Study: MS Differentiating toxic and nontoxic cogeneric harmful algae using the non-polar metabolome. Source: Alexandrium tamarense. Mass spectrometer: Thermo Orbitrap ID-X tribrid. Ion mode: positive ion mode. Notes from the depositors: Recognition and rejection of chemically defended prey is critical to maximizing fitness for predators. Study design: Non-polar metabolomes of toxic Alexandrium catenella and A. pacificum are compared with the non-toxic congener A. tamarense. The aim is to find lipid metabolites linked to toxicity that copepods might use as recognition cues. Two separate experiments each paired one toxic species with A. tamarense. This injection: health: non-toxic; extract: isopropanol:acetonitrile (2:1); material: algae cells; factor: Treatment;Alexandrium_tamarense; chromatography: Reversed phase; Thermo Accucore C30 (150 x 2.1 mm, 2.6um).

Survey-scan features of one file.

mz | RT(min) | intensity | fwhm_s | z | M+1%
151.035 | 0.73 | 5.0e6 | 3 | 1 | 6
170.066 | 0.73 | 4.6e6 | 3 | 1 | 6
223.989 | 0.73 | 3.8e6 | 2 | 1 | 4
347.145 | 0.74 | 1.1e7 | 4 | 1 | 17
192.159 | 0.74 | 8.0e6 | 4 | 1 | 9
194.060 | 0.75 | 6.8e6 | 2 | 1 | 12
227.057 | 0.76 | 1.5e7 | 3 | 1 | 4
285.145 | 0.76 | 7.7e6 | 4 | 1 | 15
696.438 | 0.76 | 6.7e6 | 4 | 1 | 31
388.254 | 0.77 | 2.3e7 | 3 | 1 | 17
432.280 | 0.77 | 2.1e7 | 4 | 1 | 19
476.307 | 0.77 | 2.1e7 | 4 | 1 | 21
344.228 | 0.77 | 2.0e7 | 3 | 1 | 17
520.333 | 0.77 | 1.9e7 | 4 | 1 | 22
564.359 | 0.77 | 1.6e7 | 4 | 1 | 28
351.066 | 0.77 | 1.3e7 | 4 | 1 | 4
311.108 | 0.77 | 1.2e7 | 2 | 1 | 6
608.385 | 0.77 | 1.2e7 | 4 | 1 | 29
327.201 | 0.77 | 9.5e6 | 3 | 1 | 14
652.411 | 0.77 | 9.1e6 | 4 | 1 | 28
283.175 | 0.77 | 7.3e6 | 4 | 1 | 16
238.086 | 0.77 | 5.5e6 | 6 | 1 | 12
341.037 | 0.77 | 5.1e6 | 3 | 1 | 25
300.202 | 0.78 | 4.0e6 | 3 | 1 | 15
237.085 | 0.79 | 4.6e7 | 6 | 1 | 5
578.375 | 0.79 | 2.3e7 | 4 | 1 | 29
622.401 | 0.79 | 1.6e7 | 4 | 1 | 29
666.427 | 0.79 | 1.1e7 | 3 | 1 | 32
169.110 | 0.79 | 9.1e6 | 3 | 1 | 6
710.453 | 0.79 | 6.4e6 | 3 | 1 | 37
423.199 | 0.79 | 4.8e6 | 3 | 1 | 20
379.173 | 0.79 | 4.4e6 | 3 | 1 | 21
754.480 | 0.79 | 4.3e6 | 3 | 1 | 31
402.270 | 0.80 | 8.8e7 | 3 | 1 | 19
358.244 | 0.80 | 7.3e7 | 3 | 1 | 15
446.296 | 0.80 | 5.1e7 | 3 | 1 | 19
490.322 | 0.80 | 4.3e7 | 3 | 1 | 25
679.512 | 0.80 | 3.3e7 | 4 | 1 | 40
534.348 | 0.80 | 3.1e7 | 4 | 1 | 23
314.217 | 0.80 | 1.4e7 | 3 | 1 | 14
453.343 | 0.80 | 1.2e7 | 4 | 1 | 27
341.217 | 0.80 | 7.0e6 | 3 | 1 | 15
297.191 | 0.80 | 4.8e6 | 4 | 1 | 13
321.137 | 0.80 | 4.0e6 | 4 | 1 | 7
227.175 | 0.81 | 3.9e6 | 3 | - | -
345.272 | 0.91 | 4.1e6 | 3 | 1 | 22
548.307 | 0.96 | 5.3e6 | 3 | 1 | 27
576.338 | 0.96 | 1.0e7 | 3 | 1 | 31
588.374 | 0.98 | 7.0e6 | 4 | 1 | 31
343.188 | 1.01 | 6.8e6 | 3 | 1 | 15
286.144 | 1.10 | 5.9e6 | 4 | 1 | 17
288.290 | 1.13 | 4.0e7 | 4 | 1 | 18
415.212 | 1.14 | 1.8e7 | 4 | 1 | 26
432.238 | 1.14 | 8.3e6 | 4 | 1 | 28
460.269 | 1.15 | 6.2e7 | 4 | 1 | 29
502.316 | 1.15 | 4.0e6 | 3 | 1 | 31
432.251 | 1.20 | 4.4e6 | 3 | 1 | 20
690.370 | 1.23 | 1.2e7 | 4 | 1 | 35
692.385 | 1.32 | 4.5e7 | 3 | 1 | 37
697.340 | 1.32 | 5.3e6 | 4 | 1 | 39
510.343 | 1.34 | 5.3e6 | 3 | 1 | 28
528.317 | 1.43 | 5.2e7 | 3 | 1 | 29
533.272 | 1.43 | 1.1e7 | 4 | 1 | 29
556.348 | 1.43 | 8.6e6 | 4 | 1 | 34
349.237 | 1.43 | 7.4e6 | 3 | 1 | 23
462.343 | 1.44 | 4.2e7 | 3 | 1 | 25
316.321 | 1.52 | 1.1e7 | 3 | 1 | 20
536.358 | 1.53 | 5.5e6 | 3 | 1 | 33
530.332 | 1.55 | 3.8e7 | 3 | 1 | 30
351.253 | 1.55 | 8.4e6 | 3 | 1 | 22
535.288 | 1.55 | 6.4e6 | 3 | 1 | 30
558.364 | 1.55 | 6.3e6 | 3 | 1 | 36
512.358 | 1.55 | 5.5e6 | 3 | 1 | 27
462.343 | 1.57 | 2.4e8 | 3 | 1 | 27
562.374 | 1.63 | 6.1e7 | 3 | 1 | 36
386.290 | 1.64 | 1.0e7 | 3 | 1 | 25
486.355 | 1.65 | 2.6e7 | 3 | 1 | 25
500.371 | 1.65 | 2.0e7 | 3 | 1 | 25
399.251 | 1.66 | 5.7e7 | 3 | 1 | 21
444.308 | 1.66 | 1.3e7 | 3 | 1 | 21
476.358 | 1.67 | 7.4e6 | 3 | 1 | 28
279.159 | 1.68 | 4.1e6 | 3 | 1 | 15
584.356 | 1.71 | 5.6e6 | 3 | 1 | 29
572.436 | 1.71 | 5.5e6 | 3 | 1 | 34
562.374 | 1.72 | 4.5e8 | 3 | 1 | 36
332.331 | 1.72 | 6.9e6 | 3 | 1 | 23
484.384 | 1.73 | 1.7e7 | 3 | 1 | 24
528.411 | 1.73 | 9.7e6 | 3 | 1 | 29
556.348 | 1.73 | 7.5e6 | 3 | 1 | 32
440.358 | 1.74 | 1.8e7 | 3 | 1 | 23
396.332 | 1.75 | 1.8e7 | 3 | 1 | 22
379.305 | 1.75 | 4.5e6 | 3 | 1 | 18
335.279 | 1.76 | 9.3e6 | 3 | 1 | 20
352.306 | 1.76 | 8.4e6 | 3 | 1 | 19
424.363 | 1.76 | 5.6e6 | 3 | 1 | 23
576.389 | 1.77 | 2.5e7 | 3 | 1 | 36
380.337 | 1.77 | 7.4e6 | 3 | 1 | 20
336.311 | 1.77 | 3.9e6 | 3 | 1 | 21
692.416 | 1.79 | 4.3e6 | 6 | 1 | 46
612.411 | 1.82 | 7.5e6 | 3 | 1 | 37
520.384 | 1.86 | 4.3e6 | 3 | 1 | 30
712.442 | 1.90 | 5.0e6 | 6 | 1 | 43
722.505 | 1.90 | 4.3e6 | 3 | 1 | 49
490.374 | 1.90 | 1.3e8 | 3 | 1 | 29
641.188 | 1.90 | 5.2e6 | 3 | 1 | 40
678.479 | 1.90 | 4.8e6 | 3 | 1 | 43
634.452 | 1.91 | 4.6e6 | 4 | 1 | 41
590.426 | 1.92 | 4.3e6 | 4 | 1 | 38
607.183 | 1.94 | 6.7e6 | 4 | 1 | 38
546.400 | 1.94 | 4.6e6 | 3 | 1 | 36
502.374 | 1.95 | 4.2e6 | 3 | 1 | 29
414.321 | 1.97 | 5.3e6 | 3 | 1 | 26
628.463 | 1.99 | 5.1e6 | 3 | 1 | 33
512.356 | 2.01 | 8.1e6 | 4 | 1 | 28
490.374 | 2.01 | 6.4e8 | 4 | 1 | 29
979.740 | 2.01 | 7.4e6 | 3 | 1 | 55
584.437 | 2.01 | 6.5e6 | 3 | 1 | 34
553.331 | 2.03 | 5.3e7 | 4 | 1 | 41
631.363 | 2.03 | 2.8e7 | 3 | 1 | 44
613.352 | 2.03 | 1.2e7 | 4 | 1 | 39
540.411 | 2.03 | 1.1e7 | 3 | 1 | 30
648.891 | 2.03 | 5.8e6 | 3 | 2 | 129
1278.745 | 2.03 | 4.9e6 | 3 | 1 | 88
963.567 | 2.03 | 4.4e6 | 3 | 2 | 116
504.389 | 2.04 | 5.2e7 | 3 | 1 | 29
648.390 | 2.05 | 1.9e7 | 4 | 1 | 39
496.384 | 2.05 | 1.5e7 | 3 | 1 | 23
574.395 | 2.05 | 7.2e6 | 6 | 1 | 29
360.363 | 2.05 | 5.2e6 | 3 | 1 | 30
530.348 | 2.07 | 1.6e7 | 3 | 1 | 33
452.358 | 2.07 | 8.9e6 | 3 | 1 | 26
502.316 | 2.07 | 7.8e6 | 3 | 1 | 32
485.290 | 2.07 | 5.5e6 | 3 | 1 | 33
512.416 | 2.10 | 3.8e6 | 3 | 1 | 32
746.520 | 2.11 | 6.6e6 | 3 | 1 | 49
701.246 | 2.11 | 5.2e6 | 4 | 1 | 45
641.188 | 2.11 | 5.1e6 | 4 | 1 | 42
408.332 | 2.11 | 5.1e6 | 3 | 1 | 26
468.389 | 2.12 | 4.2e6 | 3 | 1 | 22
856.557 | 2.14 | 7.6e6 | 3 | 1 | 56
640.442 | 2.15 | 3.1e7 | 3 | 1 | 37
631.363 | 2.16 | 8.3e6 | 3 | 1 | 46
648.390 | 2.17 | 3.9e7 | 3 | 1 | 42
553.331 | 2.17 | 3.5e7 | 3 | 1 | 41
676.421 | 2.17 | 2.8e7 | 3 | 1 | 46
613.352 | 2.17 | 2.0e7 | 3 | 1 | 41
744.505 | 2.17 | 5.8e6 | 4 | 1 | 43
718.468 | 2.17 | 5.1e6 | 3 | 1 | 54
1278.745 | 2.17 | 4.0e6 | 3 | 1 | 65
854.493 | 2.18 | 3.6e7 | 3 | 1 | 45
654.332 | 2.18 | 2.0e7 | 3 | 1 | 34
682.363 | 2.18 | 1.0e7 | 3 | 1 | 37
724.410 | 2.18 | 6.5e6 | 3 | 1 | 36
964.563 | 2.20 | 5.4e6 | 8 | 1 | 52
962.547 | 2.20 | 4.6e6 | 4 | 1 | 56
980.558 | 2.21 | 1.0e7 | 5 | 1 | 54
516.389 | 2.21 | 7.6e6 | 3 | 1 | 30
584.416 | 2.21 | 6.7e6 | 3 | 1 | 38
642.437 | 2.22 | 2.2e7 | 3 | 1 | 42
774.552 | 2.24 | 1.3e7 | 3 | 1 | 45
772.521 | 2.24 | 4.9e6 | 3 | 1 | 48
680.473 | 2.25 | 8.2e6 | 3 | 1 | 39
882.609 | 2.25 | 5.2e6 | 4 | 1 | 56
868.557 | 2.25 | 4.4e6 | 3 | 1 | 61
884.588 | 2.26 | 3.0e7 | 3 | 1 | 56
816.490 | 2.26 | 6.7e6 | 6 | 1 | 50
870.573 | 2.27 | 1.0e8 | 3 | 1 | 55
532.421 | 2.29 | 5.1e6 | 3 | 1 | 32
772.536 | 2.31 | 9.2e6 | 3 | 1 | 54
818.505 | 2.31 | 8.3e6 | 6 | 1 | 51
800.495 | 2.31 | 6.3e6 | 6 | 1 | 51
805.450 | 2.31 | 5.0e6 | 4 | 1 | 55
502.810 | 2.31 | 4.3e6 | 3 | 2 | 38
518.405 | 2.32 | 4.2e7 | 3 | 1 | 31
802.510 | 2.32 | 4.1e6 | 4 | 1 | 62
405.213 | 2.35 | 8.0e6 | 20 | 1 | 27
846.573 | 2.35 | 7.8e6 | 9 | 1 | 54
624.447 | 2.35 | 6.3e6 | 3 | 1 | 38
910.640 | 2.35 | 1.2e7 | 4 | 1 | 57
313.321 | 2.35 | 6.9e6 | 3 | 1 | 23
912.619 | 2.37 | 2.5e7 | 3 | 1 | 57
924.656 | 2.37 | 1.0e7 | 3 | 1 | 61
381.420 | 2.37 | 6.4e6 | 3 | 1 | 28
720.505 | 2.37 | 3.9e6 | 4 | 1 | 50
896.625 | 2.38 | 2.6e7 | 3 | 1 | 59
901.580 | 2.38 | 1.5e7 | 4 | 1 | 56
896.589 | 2.38 | 7.3e6 | 4 | 1 | 55
898.604 | 2.40 | 2.1e8 | 3 | 1 | 57
848.588 | 2.40 | 6.6e6 | 8 | 1 | 58
864.583 | 2.40 | 4.6e6 | 9 | 1 | 59
691.529 | 2.41 | 2.3e7 | 4 | 1 | 38
709.540 | 2.41 | 1.3e7 | 4 | 1 | 41
686.574 | 2.41 | 8.5e6 | 4 | 1 | 47
920.586 | 2.41 | 8.2e6 | 3 | 1 | 54
704.584 | 2.41 | 7.7e6 | 4 | 1 | 45
690.533 | 2.41 | 5.9e6 | 4 | - | -
832.594 | 2.41 | 5.4e6 | 4 | 1 | 59
353.266 | 2.41 | 5.2e6 | 3 | 1 | 15
800.552 | 2.43 | 1.8e7 | 3 | 1 | 44
583.415 | 2.44 | 8.9e6 | 3 | 1 | 44
